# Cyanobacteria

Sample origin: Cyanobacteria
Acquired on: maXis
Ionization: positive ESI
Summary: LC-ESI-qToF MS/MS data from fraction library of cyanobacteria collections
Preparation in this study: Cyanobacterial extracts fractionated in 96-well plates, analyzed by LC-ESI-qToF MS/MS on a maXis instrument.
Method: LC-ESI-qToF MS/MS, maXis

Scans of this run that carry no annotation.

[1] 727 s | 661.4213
> 33 % at m/z 123.0291 142.0100 158.8699 200.9944 218.7879 226.8170 254.9299 298.7516 321.6670 384.9363 430.6714 431.0031 458.9023 494.9871 522.3063 524.9882 551.0130 552.0299 556.5317 572.0916 595.0422 625.0477 657.0199 657.1722 657.9780 658.6121 659.0715 659.6058.

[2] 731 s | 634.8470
> 33 % at m/z 159.0017 227.0055 363.0151 431.0217.
8–33 % at m/z 90.9974 160.0099 203.9545 226.1436 261.1986 263.1873 266.0238 376.7105 432.0205 433.0761 499.0236 567.0181 620.8170 631.5411 631.6043 631.6662 632.5938.
≤ 8 % at m/z 229.0174 287.2047 310.3705 363.3970 365.0319 523.3469 570.4475.

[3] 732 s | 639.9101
> 33 % at m/z 109.1117 159.0043 165.0727 198.2216 224.2110 227.0052 266.0377 283.3350 311.3772 312.3761 363.0199 379.2647 391.4402 409.4074 471.0266 501.0931 511.7047 516.0094 522.7096 569.4581 569.4996 594.4982 620.8220 635.0627 636.8347 637.5170 637.5602 637.8680.

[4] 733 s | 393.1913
> 33 % at m/z 158.9176 226.8778 227.8870 231.7788 329.1528 355.0235 376.1196 378.2182 390.1497 391.0307 391.1252.
8–33 % at m/z 391.0824.

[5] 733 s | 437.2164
> 33 % at m/z 135.0783 142.0396 154.1137 162.9477 184.8345 233.9227 252.8087 271.2329 279.1158 299.0418 347.0780 351.0264 371.1459 398.9566 434.0822 435.0549 435.0892 435.1878 435.2584 437.2202.

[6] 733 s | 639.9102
> 33 % at m/z 108.0509 164.9659 171.0941 202.9707 205.0627 226.8785 337.8420 339.2480 362.8221 364.8306 415.9799 423.1582 428.2619 436.7501 469.7867 478.4058 485.1588 504.9008 506.4088 570.1396 574.3837 636.2183 636.5623 636.7830 637.0940 637.2279 637.3109 637.7874.

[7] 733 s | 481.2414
> 33 % at m/z 133.0483 207.1426 226.8817 242.2190 254.2264 273.0220 284.2167 324.9458 349.0903 413.1173 414.1717 439.1823 441.1572 441.1982 442.1652 460.9056 478.1599 478.4110 479.0978 479.1591 479.3778.

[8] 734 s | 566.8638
> 33 % at m/z 158.9191 226.8879 362.8230 430.7953.
8–33 % at m/z 82.0465 256.9594 265.8897 270.2375 282.2208 294.8548 301.2277 363.8233 431.9475 492.3918 497.7184 498.7447 498.7801 507.1885 510.4070 520.4273 522.4159 522.4728 523.4170 529.1761 563.2408 564.4296 564.4586 565.1831.

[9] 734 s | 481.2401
> 33 % at m/z 129.9517 142.0397 142.1274 146.0714 186.0447 222.9780 226.8825 254.2220 255.0616 255.2206 286.2324 291.1520 294.0967 325.9870 332.0839 363.2221 436.1516 441.1718 466.2530 478.3463 478.4059 479.0286 479.1068 479.1401 479.1790 479.3854.

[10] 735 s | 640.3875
> 33 % at m/z 158.9225 160.9749 171.0896 200.8951 226.8843 261.0781 283.1902 284.8335 310.2177 357.0550 371.0655 379.8106 391.0977 401.8108 407.0786 433.8066 438.0196 440.7770 475.1296 487.7661 493.4257 511.5631 555.1459 557.0934 559.1056 570.1519 637.2125 638.5042.

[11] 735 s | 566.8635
> 33 % at m/z 226.9518 362.9256.
8–33 % at m/z 158.9650 227.9545 282.3145 294.9403 363.9326 430.9129 431.9218 522.5566 564.5941 565.3392.
≤ 8 % at m/z 95.0891 131.0776 140.0680 237.0340 268.2953 294.8183 294.9892 362.9777 364.9247 422.2873 466.5412 498.9061 503.2736 510.5677 563.3050 564.3090.

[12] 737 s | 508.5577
> 33 % at m/z 129.9883 142.0537 153.0916 226.9540 242.2875 254.2824 255.2761 256.2688 256.3050 270.3100 282.3145 358.2627 371.1637 379.0728 390.0479 424.1547 440.9517 441.3007 441.7629 451.2423 456.8404 459.2358 460.2244 464.5127 505.3210 506.4222 506.5294 506.5669.

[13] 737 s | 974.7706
> 33 % at m/z 226.9505 362.9255 770.8495.
8–33 % at m/z 156.9973 158.9664 187.0678 197.9723 216.9363 265.9562 292.9597 294.9420 295.9439 404.9196 430.9176 442.3069 466.5325 467.5375 498.9216 566.8925 673.8772 697.8203 702.8665 726.8547 838.8389 839.8088 849.3273 940.2882 972.6934.

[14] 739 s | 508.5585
> 33 % at m/z 90.9773 158.9675 168.1825 199.0995 211.1475 215.0933 221.1751 226.9559 254.0728 256.2646 268.3050 269.3000 270.3076 296.3342 298.3109 305.2084 326.3413 379.0415 381.1913 423.1466 424.1708 433.3528 437.2299 441.2822 505.2357 505.2670 505.3453 506.3099.

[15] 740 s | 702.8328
> 33 % at m/z 226.9499 362.9247 430.9141.
8–33 % at m/z 158.9630 431.9206 498.9029 566.8845.
≤ 8 % at m/z 90.9744 129.9925 149.1082 163.1203 166.0875 226.8192 265.9697 294.9364 324.1616 333.9564 432.9219 494.5467 499.9001 515.8925 634.8691 655.1213 699.3954 699.5029 699.6821 700.7146 701.2922.

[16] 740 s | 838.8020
> 33 % at m/z 226.9510 702.8619.
8–33 % at m/z 109.0747 158.9623 173.0764 294.9385 362.9233 363.9307 430.9106 498.9046 566.7990 566.8845 567.8937 568.8793 634.8713 704.8755 770.8414 771.4644 835.5983 837.0661.
≤ 8 % at m/z 177.9554 197.9828 266.0043 322.8514 352.9057 495.5729 665.9811 772.5471.

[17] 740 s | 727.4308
> 33 % at m/z 685.4336 686.4363.
8–33 % at m/z 226.9448 320.8732 352.9057 420.8877 657.3685 686.5544 687.4331 688.4474 725.4670 725.6229.
≤ 8 % at m/z 123.0994 265.9718 268.9665 283.1385 285.0709 362.9214 419.2241 430.9146 459.2284 657.2167 669.4526 680.3677 700.9233 711.1194 724.5872 725.5046.

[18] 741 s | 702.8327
> 33 % at m/z 226.9503 430.9125 498.9010.
8–33 % at m/z 158.9633 362.9264 466.5384 566.8873.
≤ 8 % at m/z 227.9464 228.9506 265.9650 294.9382 300.9867 363.9133 418.7469 431.9149 432.9149 435.8987 439.1501 449.1075 500.8935 530.4089 569.3122 632.8626 634.8721 666.4374 698.9951 699.4916 700.0216.

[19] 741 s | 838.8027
> 33 % at m/z 226.9514 566.8788.
8–33 % at m/z 158.9615 173.0771 227.9526 232.8839 294.9314 322.0468 362.9284 430.9099 431.9186 498.8970 512.3987 561.4611 634.8792 692.8206 702.8652 703.8993 770.8430 771.4939 772.4742.
≤ 8 % at m/z 160.9716 185.8928 289.1647 434.8936 522.4721 635.8517 644.3853.

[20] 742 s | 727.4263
> 33 % at m/z 685.4294 686.4327.
8–33 % at m/z 158.9632 164.9146 265.9604 320.8591 323.0477 389.8416 420.8856 463.4258 524.8177 642.9361 645.5074 657.3702 657.4200 686.3345 687.4299 688.4434 698.4585 713.1952 724.4974 724.6075.
≤ 8 % at m/z 226.9524 362.9324 397.2248 481.2595 517.4481 703.8605.

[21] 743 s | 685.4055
> 33 % at m/z 683.4342.
8–33 % at m/z 129.9862 156.9899 158.9677 197.9697 226.9485 257.0737 263.1242 271.1492 295.3008 318.8669 362.9268 401.9373 430.9228 436.2170 478.2978 507.8165 557.2983 558.3842 605.9209 617.4295 641.4972 681.6068 681.7419 682.4931 682.7007 683.7248.
≤ 8 % at m/z 233.0007.

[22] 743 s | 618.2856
> 33 % at m/z 315.0582 317.0549 333.0685 521.2234 523.2229 577.2866 578.2902 579.2886.
8–33 % at m/z 226.9526 287.1079 299.0277 316.0600 318.0570 334.0724 335.0677 336.0654 343.0601 522.2252 524.2271 562.2486 564.2434 580.2833 615.5831.
≤ 8 % at m/z 191.1467 301.0262 524.2869 563.2688 616.5675.

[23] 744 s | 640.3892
> 33 % at m/z 67.8881 108.0840 114.0849 122.0959 149.1356 158.9645 226.9507 227.0870 228.9534 254.2858 265.9633 267.9632 287.1459 292.9524 311.2925 330.2473 353.1429 357.2014 371.1630 375.1982 520.5770 538.5840 553.3033 570.3248 571.3405 594.6177 638.4133 638.6899.

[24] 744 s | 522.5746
> 33 % at m/z 270.3154 520.5804.

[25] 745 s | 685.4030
> 33 % at m/z 226.9510 683.4340.
8–33 % at m/z 150.1313 158.0116 158.9644 180.1534 215.1462 265.9601 283.2503 317.0641 359.2582 362.9227 371.1669 398.3823 481.9874 681.5497 682.5322 683.5229 683.8483.
≤ 8 % at m/z 112.0785 211.2433 227.9457 231.1027 396.8781 436.2794 447.8860 578.2596 682.6414.

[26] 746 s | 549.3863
> 33 % at m/z 107.9737 140.0558 187.1352 226.9641 257.1267 263.1650 265.9718 269.9564 271.1513 291.1959 293.1759 296.3350 322.3080 333.9490 383.3103 392.1600 415.2277 428.9872 466.5335 481.2573 482.2668 494.5984 506.5188 506.5726 508.5406 546.4783 547.2741 547.3626.

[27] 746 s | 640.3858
> 33 % at m/z 102.1277 108.0771 122.0990 158.9655 170.0844 216.9179 226.9505 228.9554 265.9629 271.9680 283.2588 300.8938 310.3046 338.2108 371.1599 380.1804 441.1632 513.2286 520.3593 569.3084 570.3202 574.0146 593.6074 597.5743 619.3272 621.6673 637.3170 638.6718.

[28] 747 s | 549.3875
> 33 % at m/z 109.1013 127.1126 183.1051 183.1832 199.0958 221.1441 226.9495 233.1173 254.2782 256.2649 263.1641 271.3175 303.1272 304.1433 310.3041 349.1791 383.3264 469.9558 481.2444 482.2572 507.3955 533.4556 546.7863 547.3567.
8–33 % at m/z 208.1491 262.1352 319.3337 377.2471.

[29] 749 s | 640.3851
> 33 % at m/z 226.9500 299.9756 303.1485 310.3245 314.1873 382.7882 570.3126 592.3157 637.3589.
8–33 % at m/z 140.0838 158.9679 178.9974 202.9561 221.9769 229.0454 232.8868 240.0268 275.1145 283.2695 294.9334 356.3232 368.9898 495.5941 514.8794 520.5856 571.3143 638.5914 638.6281.
